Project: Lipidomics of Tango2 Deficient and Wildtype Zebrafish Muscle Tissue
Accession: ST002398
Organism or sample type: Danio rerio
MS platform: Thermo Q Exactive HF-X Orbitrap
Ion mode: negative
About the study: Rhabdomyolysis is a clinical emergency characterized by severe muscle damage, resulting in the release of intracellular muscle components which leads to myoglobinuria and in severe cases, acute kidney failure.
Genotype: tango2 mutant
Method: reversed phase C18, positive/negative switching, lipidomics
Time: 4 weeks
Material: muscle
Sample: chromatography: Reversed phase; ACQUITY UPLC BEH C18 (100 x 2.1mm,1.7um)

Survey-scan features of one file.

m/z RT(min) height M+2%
209.8336 19.07 1.8e5 -
301.6745 19.10 4.1e5 -
227.7953 19.10 3.0e5 -
332.1130 19.10 2.4e5 -
864.5131 19.12 3.3e5 -
837.0914 19.15 2.8e5 -
861.6252 19.17 3.1e5 -
863.5071 19.20 9.9e5 -
210.9493 19.22 2.9e5 -
226.9710 19.22 2.4e5 -
228.9690 19.22 2.1e5 -
417.0323 19.22 1.5e5 -
387.0241 19.25 2.7e5 -
862.6101 19.27 1.2e6 -
861.0550 19.30 4.1e5 -
218.8923 19.30 4.1e5 -
855.0933 19.34 2.0e5 -
919.1678 19.34 1.7e5 -
235.9259 19.37 2.4e5 -
385.0087 19.44 2.3e5 -
266.1514 19.44 1.9e5 -
861.6099 19.47 3.1e5 -
921.1718 19.47 2.6e5 -
863.5524 19.49 8.5e5 -
210.9493 19.51 2.1e5 -
1666.9629 19.54 3.5e5 -
321.8138 19.54 2.9e5 -
415.0164 19.54 1.9e5 -
218.8984 19.56 6.0e5 -
397.2271 19.59 1.9e5 -
218.9022 19.61 6.2e5 -
863.6154 19.69 4.2e5 -
612.0393 19.69 1.9e5 -
796.0845 19.76 3.6e5 -
225.8973 19.76 2.3e5 -
256.8222 19.76 1.6e5 -
863.5482 19.83 1.0e6 -
1566.9687 19.85 2.9e5 -
906.1900 19.85 2.1e5 -
539.7884 19.85 1.9e5 -
249.9778 19.85 1.5e5 -
